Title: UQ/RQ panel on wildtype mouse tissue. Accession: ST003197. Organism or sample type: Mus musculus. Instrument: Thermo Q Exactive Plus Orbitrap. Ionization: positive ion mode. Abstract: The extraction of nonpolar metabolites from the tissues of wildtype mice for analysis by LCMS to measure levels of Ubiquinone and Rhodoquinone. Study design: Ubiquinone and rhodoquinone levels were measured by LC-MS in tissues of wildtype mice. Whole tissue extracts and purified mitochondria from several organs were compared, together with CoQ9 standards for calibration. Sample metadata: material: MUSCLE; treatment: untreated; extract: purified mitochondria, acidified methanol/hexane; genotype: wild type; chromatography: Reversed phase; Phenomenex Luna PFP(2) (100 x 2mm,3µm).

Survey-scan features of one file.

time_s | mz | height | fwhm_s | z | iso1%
492 | 706.503 | 1.4e4 | 3 | - | -
492 | 935.824 | 3.0e4 | 2 | - | -
492 | 639.605 | 1.6e4 | 2 | - | -
492 | 656.526 | 1.6e4 | 13 | - | -
492 | 771.632 | 1.4e4 | 2 | - | -
492 | 648.472 | 1.4e4 | 3 | - | -
492 | 775.483 | 1.4e4 | 2 | - | -
492 | 899.756 | 2.3e4 | 1 | - | -
492 | 760.579 | 2.1e4 | 56 | - | -
492 | 817.470 | 1.8e4 | 2 | 1 | 61
492 | 749.547 | 1.5e4 | 1 | - | -
493 | 879.608 | 2.1e4 | 2 | - | -
493 | 753.508 | 1.7e4 | 1 | - | -
493 | 915.699 | 1.4e4 | 3 | - | -
493 | 661.505 | 1.9e4 | 2 | 1 | 44
493 | 918.702 | 1.8e4 | 21 | - | -
493 | 814.639 | 1.6e4 | 14 | - | -
493 | 605.421 | 1.6e4 | 3 | - | -
493 | 619.440 | 1.4e4 | 1 | - | -
494 | 968.745 | 1.6e4 | 3 | - | -
494 | 907.659 | 2.0e4 | 5 | - | -
494 | 868.694 | 2.0e4 | 3 | - | -
494 | 879.808 | 1.4e4 | 7 | - | -
494 | 958.273 | 1.5e4 | 14 | - | -
494 | 891.682 | 1.9e4 | 1 | - | -
494 | 666.464 | 1.6e4 | 14 | - | -
495 | 645.511 | 1.6e4 | 1 | - | -
495 | 751.532 | 1.6e4 | 2 | - | -
495 | 937.698 | 2.0e4 | 1 | - | -
495 | 907.648 | 1.9e4 | 2 | - | -
495 | 677.472 | 1.8e4 | 1 | - | -
495 | 939.724 | 1.7e4 | 3 | - | -
495 | 938.734 | 1.6e4 | 2 | - | -
495 | 690.531 | 1.5e4 | 1 | - | -
495 | 884.676 | 1.4e4 | 3 | - | -
495 | 883.670 | 1.4e4 | 3 | - | -
495 | 679.483 | 3.9e4 | 202 | - | -
495 | 967.745 | 2.5e4 | 11 | - | -
495 | 682.484 | 2.0e4 | 10 | - | -
495 | 937.714 | 1.8e4 | 3 | - | -
495 | 704.525 | 1.6e4 | 2 | - | -
495 | 649.442 | 2.2e4 | 6 | - | -
495 | 788.609 | 1.9e4 | 10 | 1 | 60
495 | 880.630 | 1.7e4 | 5 | - | -
495 | 619.435 | 1.4e4 | 2 | - | -
495 | 638.615 | 3.0e4 | 12 | - | -
495 | 932.871 | 2.8e4 | 21 | - | -
495 | 933.693 | 1.9e4 | 8 | - | -
495 | 835.579 | 1.8e4 | 6 | - | -
495 | 727.458 | 1.6e4 | 2 | - | -
495 | 721.499 | 1.6e4 | 8 | - | -
496 | 837.592 | 1.5e4 | 5 | - | -
496 | 836.584 | 1.5e4 | 21 | - | -
496 | 648.479 | 1.4e4 | 1 | - | -
496 | 906.863 | 4.3e4 | 27 | - | -
496 | 968.755 | 1.8e4 | 4 | - | -
496 | 892.688 | 1.6e4 | 5 | - | -
496 | 614.489 | 2.9e4 | 30 | - | -
496 | 968.747 | 2.1e4 | 11 | - | -
496 | 857.662 | 1.4e4 | 4 | - | -
497 | 935.855 | 1.8e4 | 2 | - | -
497 | 870.696 | 1.8e4 | 2 | - | -
497 | 994.761 | 1.6e4 | 8 | - | -
497 | 710.512 | 2.1e4 | 15 | - | -
497 | 649.448 | 1.7e4 | 2 | - | -
497 | 900.759 | 2.7e4 | 1 | - | -
497 | 776.481 | 1.8e4 | 4 | - | -
497 | 841.681 | 1.6e4 | 1 | - | -
497 | 685.426 | 7.2e4 | 2 | - | -
497 | 867.689 | 2.8e4 | 3 | 1 | 64
497 | 791.559 | 1.7e4 | 2 | - | -
497 | 673.534 | 1.7e4 | 2 | - | -
497 | 892.690 | 1.6e4 | 1 | - | -
497 | 887.693 | 1.5e4 | 5 | - | -
497 | 639.604 | 1.4e4 | 1 | - | -
497 | 601.470 | 1.9e4 | 17 | - | -
497 | 704.517 | 1.9e4 | 8 | - | -
497 | 928.755 | 1.9e4 | 8 | - | -
497 | 872.742 | 1.5e4 | 2 | - | -
498 | 753.515 | 1.9e4 | 7 | - | -
498 | 733.545 | 1.4e4 | 10 | - | -
498 | 776.460 | 1.9e4 | 2 | - | -
498 | 733.560 | 1.5e4 | 2 | - | -
498 | 885.683 | 2.3e4 | 4 | - | -
498 | 817.448 | 2.0e4 | 3 | - | -
498 | 767.525 | 1.6e4 | 1 | - | -
498 | 790.591 | 1.4e4 | 2 | - | -
498 | 907.874 | 1.8e4 | 2 | - | -
499 | 702.536 | 1.9e4 | 6 | - | -
499 | 870.712 | 1.8e4 | 1 | - | -
499 | 639.617 | 1.5e4 | 4 | - | -
499 | 775.467 | 3.4e4 | 11 | - | -
499 | 867.681 | 2.0e4 | 1 | - | -
499 | 911.790 | 2.5e4 | 2 | - | -
499 | 884.777 | 2.2e4 | 2 | - | -
499 | 933.873 | 1.4e4 | 7 | - | -
499 | 892.692 | 1.8e4 | 1 | - | -
499 | 788.615 | 1.5e4 | 2 | - | -
499 | 868.695 | 2.4e4 | 16 | - | -
499 | 907.658 | 2.3e4 | 1 | - | -
499 | 943.714 | 2.2e4 | 7 | - | -
499 | 776.480 | 1.7e4 | 6 | - | -
499 | 933.689 | 1.6e4 | 2 | - | -
499 | 907.845 | 1.6e4 | 1 | - | -
499 | 881.632 | 1.4e4 | 2 | - | -
499 | 865.674 | 1.4e4 | 1 | - | -
499 | 648.466 | 1.4e4 | 2 | - | -
499 | 659.518 | 1.4e4 | 1 | - | -
500 | 649.441 | 1.6e4 | 2 | - | -
500 | 705.516 | 1.6e4 | 3 | - | -
500 | 673.535 | 1.5e4 | 2 | - | -
500 | 700.559 | 1.7e4 | 8 | - | -
500 | 767.535 | 1.6e4 | 4 | - | -
500 | 697.662 | 1.4e4 | 1 | - | -
500 | 685.428 | 7.4e4 | 2 | - | -
500 | 677.485 | 1.9e4 | 4 | - | -
500 | 761.592 | 1.4e4 | 1 | - | -
500 | 774.471 | 4.7e4 | 11 | - | -
500 | 924.759 | 2.4e4 | 11 | - | -
500 | 702.411 | 2.4e4 | 3 | - | -
500 | 870.704 | 2.3e4 | 8 | - | -
500 | 952.787 | 1.7e4 | 1 | - | -
500 | 791.551 | 1.7e4 | 1 | - | -
500 | 872.729 | 1.6e4 | 5 | - | -
500 | 858.665 | 1.5e4 | 7 | - | -
500 | 843.685 | 1.4e4 | 4 | - | -
501 | 911.685 | 2.8e4 | 1 | - | -
501 | 817.446 | 2.5e4 | 3 | - | -
501 | 943.712 | 1.9e4 | 2 | - | -
501 | 707.486 | 1.8e4 | 3 | - | -
501 | 879.835 | 2.7e4 | 5 | - | -
501 | 682.485 | 1.9e4 | 4 | - | -
501 | 689.530 | 1.8e4 | 6 | - | -
501 | 907.668 | 2.7e4 | 4 | - | -
501 | 605.536 | 2.2e4 | 14 | - | -
501 | 792.596 | 2.2e4 | 10 | - | -
501 | 730.422 | 2.2e4 | 2 | - | -
501 | 748.552 | 2.1e4 | 32 | - | -
501 | 879.603 | 2.1e4 | 1 | - | -
501 | 713.442 | 2.0e4 | 38 | - | -
501 | 796.527 | 2.0e4 | 10 | - | -
501 | 841.675 | 1.8e4 | 7 | 1 | 80
501 | 857.658 | 1.5e4 | 1 | - | -
501 | 705.512 | 1.4e4 | 7 | - | -
501 | 919.717 | 4.9e4 | 6 | - | -
501 | 621.443 | 3.9e4 | 85 | - | -
501 | 905.855 | 3.4e4 | 4 | - | -
501 | 867.688 | 3.2e4 | 18 | - | -
501 | 891.688 | 2.7e4 | 11 | 1 | 53
501 | 630.621 | 2.6e4 | 13 | - | -
501 | 937.709 | 2.5e4 | 5 | - | -
501 | 632.649 | 2.4e4 | 4 | - | -
501 | 913.714 | 2.3e4 | 19 | - | -
501 | 935.680 | 1.9e4 | 2 | - | -
501 | 760.581 | 1.7e4 | 5 | - | -
501 | 746.564 | 1.7e4 | 3 | - | -
501 | 939.727 | 1.7e4 | 4 | 1 | 70
501 | 863.620 | 1.5e4 | 7 | - | -
501 | 764.557 | 1.5e4 | 4 | - | -
501 | 819.595 | 1.4e4 | 20 | - | -
501 | 933.705 | 1.4e4 | 2 | 1 | 80
501 | 912.703 | 2.2e4 | 2 | - | -
501 | 865.672 | 1.4e4 | 2 | - | -
501 | 790.584 | 1.4e4 | 14 | - | -
502 | 726.460 | 1.6e4 | 2 | - | -
502 | 793.598 | 1.6e4 | 3 | - | -
502 | 738.541 | 1.6e4 | 15 | - | -
502 | 612.505 | 1.5e4 | 5 | - | -
502 | 682.478 | 1.7e4 | 1 | - | -
502 | 935.893 | 1.7e4 | 3 | - | -
502 | 673.536 | 1.7e4 | 1 | - | -
502 | 835.582 | 1.4e4 | 1 | - | -
502 | 935.862 | 1.5e4 | 1 | - | -
503 | 969.741 | 2.0e4 | 11 | - | -
503 | 617.470 | 2.0e4 | 72 | - | -
503 | 907.872 | 2.0e4 | 5 | - | -
503 | 689.523 | 1.8e4 | 2 | - | -
503 | 915.703 | 1.6e4 | 2 | - | -
503 | 791.554 | 1.4e4 | 3 | - | -
503 | 879.833 | 2.9e4 | 9 | - | -
503 | 901.758 | 2.3e4 | 12 | - | -
503 | 912.705 | 2.2e4 | 3 | - | -
503 | 835.571 | 1.6e4 | 2 | - | -
503 | 797.537 | 1.4e4 | 2 | - | -
504 | 704.523 | 1.6e4 | 4 | - | -
504 | 730.562 | 2.1e4 | 15 | - | -
504 | 673.530 | 1.6e4 | 2 | - | -
504 | 632.638 | 1.5e4 | 1 | - | -
504 | 907.660 | 2.6e4 | 2 | - | -
504 | 913.718 | 2.0e4 | 2 | 1 | 52
504 | 605.528 | 2.0e4 | 2 | - | -
504 | 933.690 | 1.9e4 | 4 | - | -
504 | 892.687 | 1.8e4 | 8 | - | -
504 | 677.477 | 1.6e4 | 1 | - | -
504 | 939.724 | 1.6e4 | 5 | - | -
504 | 944.729 | 1.5e4 | 6 | - | -
504 | 861.602 | 1.4e4 | 3 | - | -
504 | 900.756 | 4.9e4 | 12 | - | -
504 | 935.865 | 1.6e4 | 1 | 1 | 59
505 | 685.432 | 7.2e4 | 4 | - | -
505 | 937.722 | 2.3e4 | 3 | - | -
505 | 633.463 | 1.5e4 | 2 | - | -
505 | 905.643 | 1.4e4 | 1 | - | -
505 | 941.722 | 2.4e4 | 16 | - | -
505 | 879.627 | 2.4e4 | 4 | - | -
505 | 792.589 | 2.0e4 | 1 | - | -
505 | 907.866 | 1.9e4 | 1 | - | -
505 | 753.511 | 1.9e4 | 9 | - | -
505 | 878.826 | 4.8e4 | 13 | - | -
505 | 909.823 | 4.2e4 | 1 | - | -
505 | 649.448 | 1.7e4 | 4 | - | -
505 | 647.470 | 1.4e4 | 3 | - | -
505 | 619.436 | 1.4e4 | 8 | - | -
506 | 658.516 | 2.7e4 | 3 | - | -
506 | 927.768 | 1.4e4 | 2 | - | -
506 | 710.511 | 2.0e4 | 13 | - | -
506 | 648.469 | 1.7e4 | 4 | - | -
506 | 738.542 | 1.4e4 | 9 | - | -
506 | 686.545 | 2.5e4 | 134 | - | -
506 | 632.649 | 2.3e4 | 29 | - | -
506 | 913.711 | 2.2e4 | 6 | - | -
506 | 792.599 | 2.1e4 | 1 | - | -
506 | 817.449 | 2.0e4 | 5 | - | -
506 | 933.696 | 1.7e4 | 8 | 1 | 45
506 | 942.732 | 1.6e4 | 7 | - | -
506 | 943.721 | 2.0e4 | 12 | - | -
506 | 885.666 | 2.0e4 | 4 | - | -
506 | 817.469 | 1.8e4 | 2 | - | -
506 | 835.566 | 1.7e4 | 1 | - | -
506 | 693.461 | 1.6e4 | 1 | - | -
506 | 886.699 | 1.5e4 | 9 | - | -
506 | 938.722 | 1.4e4 | 2 | - | -
506 | 907.873 | 1.9e4 | 5 | - | -
506 | 643.520 | 1.8e4 | 24 | - | -
506 | 841.687 | 1.4e4 | 2 | - | -
506 | 884.795 | 4.8e4 | 10 | - | -
506 | 723.509 | 2.7e4 | 58 | - | -
506 | 656.524 | 1.4e4 | 8 | - | -
506 | 905.841 | 1.4e4 | 5 | - | -
506 | 969.745 | 1.4e4 | 2 | - | -
507 | 969.726 | 1.7e4 | 2 | - | -
507 | 702.536 | 2.1e4 | 5 | - | -
507 | 717.555 | 1.6e4 | 17 | - | -
507 | 700.556 | 1.6e4 | 3 | - | -
507 | 835.578 | 1.7e4 | 3 | - | -
507 | 731.484 | 1.6e4 | 1 | - | -
507 | 793.600 | 1.6e4 | 3 | - | -
507 | 843.682 | 1.4e4 | 4 | - | -
507 | 704.516 | 1.6e4 | 3 | - | -
507 | 677.486 | 1.6e4 | 2 | - | -
507 | 673.531 | 1.5e4 | 4 | - | -
507 | 693.471 | 1.5e4 | 1 | - | -
507 | 912.712 | 2.4e4 | 8 | - | -
507 | 968.735 | 1.6e4 | 4 | - | -
507 | 707.483 | 1.6e4 | 4 | - | -
507 | 944.723 | 1.5e4 | 4 | - | -
507 | 927.754 | 1.4e4 | 2 | - | -
507 | 814.643 | 1.4e4 | 9 | - | -
507 | 882.661 | 1.4e4 | 1 | - | -
508 | 762.560 | 1.9e4 | 19 | - | -
508 | 659.516 | 1.6e4 | 8 | - | -
508 | 863.614 | 1.6e4 | 2 | - | -
508 | 819.603 | 1.4e4 | 2 | - | -
508 | 677.481 | 1.9e4 | 6 | - | -
508 | 868.703 | 1.9e4 | 3 | - | -
508 | 649.444 | 1.8e4 | 3 | - | -
508 | 791.550 | 1.7e4 | 5 | - | -
509 | 700.556 | 1.4e4 | 5 | - | -
509 | 774.593 | 1.4e4 | 8 | - | -
509 | 693.482 | 1.4e4 | 1 | - | -
509 | 732.563 | 1.5e4 | 1 | - | -
509 | 923.754 | 4.3e4 | 32 | 1 | 35
509 | 904.861 | 2.0e4 | 6 | - | -
509 | 605.531 | 1.9e4 | 11 | - | -
509 | 884.774 | 2.5e4 | 2 | - | -
510 | 909.821 | 2.2e4 | 1 | - | -
510 | 932.882 | 1.7e4 | 3 | - | -
510 | 661.504 | 2.3e4 | 18 | - | -
510 | 730.563 | 2.1e4 | 16 | - | -
510 | 793.600 | 1.9e4 | 3 | - | -
510 | 639.617 | 1.4e4 | 7 | - | -
510 | 613.613 | 2.6e4 | 2 | - | -
510 | 751.530 | 2.0e4 | 16 | - | -
510 | 796.528 | 1.9e4 | 6 | - | -
510 | 656.525 | 1.7e4 | 13 | - | -
510 | 880.629 | 1.4e4 | 2 | - | -
510 | 788.897 | 2.3e4 | 23 | - | -
511 | 667.643 | 1.6e4 | 25 | - | -
511 | 648.475 | 1.4e4 | 5 | - | -
511 | 865.662 | 1.4e4 | 4 | 1 | 54
511 | 751.525 | 1.9e4 | 11 | - | -
511 | 892.687 | 1.7e4 | 10 | - | -
511 | 927.752 | 1.5e4 | 1 | - | -
511 | 760.862 | 1.4e4 | 44 | - | -
511 | 945.733 | 1.4e4 | 1 | - | -
511 | 898.739 | 2.1e4 | 2 | - | -
511 | 746.560 | 1.7e4 | 9 | - | -
511 | 774.450 | 1.6e4 | 3 | - | -
511 | 630.627 | 1.6e4 | 1 | - | -
512 | 669.425 | 2.5e4 | 12 | 1 | 41
512 | 924.759 | 2.4e4 | 10 | - | -
512 | 937.717 | 2.4e4 | 5 | 1 | 47
512 | 879.615 | 2.1e4 | 6 | 1 | 75
512 | 682.486 | 2.1e4 | 39 | - | -
512 | 710.506 | 2.1e4 | 2 | - | -
512 | 918.703 | 1.8e4 | 6 | - | -
512 | 837.592 | 1.4e4 | 9 | 1 | 76
512 | 857.658 | 1.4e4 | 3 | - | -
512 | 773.433 | 2.4e4 | 5 | - | -
512 | 913.717 | 2.1e4 | 5 | - | -
512 | 649.441 | 2.0e4 | 7 | - | -
512 | 939.732 | 1.7e4 | 3 | - | -
512 | 777.584 | 1.4e4 | 5 | - | -
512 | 733.559 | 1.4e4 | 2 | - | -
512 | 909.827 | 2.5e4 | 7 | - | -
513 | 934.883 | 2.5e4 | 56 | 1 | 51
513 | 673.538 | 1.5e4 | 2 | - | -
513 | 939.723 | 1.4e4 | 3 | - | -
514 | 909.658 | 2.2e4 | 5 | - | -
514 | 841.674 | 1.7e4 | 7 | 1 | 68
514 | 915.705 | 1.5e4 | 3 | - | -
514 | 639.616 | 1.7e4 | 5 | - | -
514 | 645.511 | 1.4e4 | 1 | - | -
514 | 883.666 | 1.4e4 | 2 | - | -
514 | 773.447 | 2.1e4 | 1 | - | -
514 | 773.434 | 3.2e4 | 24 | - | -
514 | 835.570 | 2.0e4 | 11 | - | -
514 | 933.693 | 1.9e4 | 1 | 1 | 44
514 | 793.597 | 1.8e4 | 4 | - | -
514 | 915.688 | 1.7e4 | 1 | - | -
514 | 814.644 | 1.6e4 | 4 | - | -
514 | 811.559 | 1.5e4 | 3 | - | -
515 | 880.619 | 1.4e4 | 2 | - | -
515 | 666.463 | 1.7e4 | 17 | - | -
515 | 610.632 | 4.2e4 | 1 | - | -
515 | 700.557 | 1.5e4 | 6 | - | -
515 | 661.507 | 2.3e4 | 8 | - | -
515 | 689.526 | 1.6e4 | 5 | - | -
516 | 879.614 | 2.3e4 | 3 | - | -
516 | 792.595 | 2.1e4 | 16 | - | -
516 | 788.611 | 1.8e4 | 7 | - | -
516 | 677.491 | 1.7e4 | 2 | - | -
516 | 673.539 | 1.6e4 | 3 | - | -
516 | 659.514 | 1.5e4 | 6 | - | -
516 | 777.592 | 1.4e4 | 2 | - | -
516 | 910.672 | 1.7e4 | 4 | - | -
516 | 835.586 | 1.5e4 | 1 | - | -
516 | 891.693 | 1.8e4 | 1 | - | -
516 | 639.604 | 1.6e4 | 1 | - | -
516 | 832.632 | 1.4e4 | 6 | - | -
517 | 710.509 | 1.9e4 | 5 | - | -
517 | 937.722 | 1.9e4 | 1 | - | -
517 | 907.871 | 1.8e4 | 7 | - | -
517 | 601.469 | 1.7e4 | 7 | - | -
518 | 619.436 | 1.4e4 | 4 | - | -
518 | 702.413 | 2.6e4 | 12 | - | -
518 | 726.457 | 2.3e4 | 45 | - | -
518 | 702.536 | 1.9e4 | 13 | - | -
518 | 638.616 | 3.4e4 | 26 | - | -
518 | 879.601 | 2.0e4 | 3 | - | -
518 | 796.528 | 1.9e4 | 12 | 1 | 50
518 | 789.898 | 1.7e4 | 56 | - | -
518 | 696.650 | 4.4e4 | 71 | - | -
518 | 811.560 | 1.5e4 | 2 | - | -
518 | 867.680 | 2.6e4 | 3 | 1 | 51
518 | 910.686 | 1.7e4 | 2 | - | -
518 | 639.617 | 1.6e4 | 2 | - | -
518 | 841.668 | 1.5e4 | 3 | - | -
518 | 733.544 | 1.4e4 | 10 | - | -
518 | 908.685 | 1.4e4 | 4 | - | -
518 | 932.879 | 1.7e4 | 8 | - | -
518 | 677.486 | 1.7e4 | 7 | - | -
518 | 933.690 | 1.5e4 | 4 | 1 | 85
518 | 746.565 | 1.4e4 | 2 | - | -
519 | 817.448 | 2.1e4 | 10 | - | -
519 | 836.582 | 1.4e4 | 10 | - | -
519 | 814.640 | 1.4e4 | 13 | - | -
519 | 732.556 | 1.9e4 | 12 | - | -
519 | 775.580 | 1.4e4 | 8 | - | -
519 | 697.652 | 2.2e4 | 28 | 1 | 26
519 | 819.598 | 1.4e4 | 11 | - | -
519 | 941.715 | 1.4e4 | 2 | 1 | 57
520 | 907.868 | 2.1e4 | 6 | - | -
520 | 937.711 | 2.0e4 | 4 | - | -
520 | 910.677 | 1.5e4 | 1 | - | -
520 | 899.756 | 2.2e4 | 5 | - | -
520 | 879.612 | 2.2e4 | 4 | - | -
520 | 682.480 | 1.8e4 | 3 | - | -
520 | 601.466 | 1.8e4 | 4 | - | -
520 | 943.718 | 1.5e4 | 3 | - | -
520 | 811.565 | 1.5e4 | 8 | - | -
520 | 925.781 | 1.5e4 | 1 | - | -
520 | 913.709 | 1.7e4 | 2 | - | -
520 | 746.557 | 1.4e4 | 3 | - | -
520 | 906.862 | 3.4e4 | 20 | - | -
520 | 880.620 | 1.6e4 | 3 | - | -
521 | 767.531 | 1.6e4 | 7 | - | -
521 | 943.726 | 1.6e4 | 1 | - | -
521 | 774.586 | 1.4e4 | 14 | - | -
521 | 907.675 | 2.5e4 | 14 | - | -
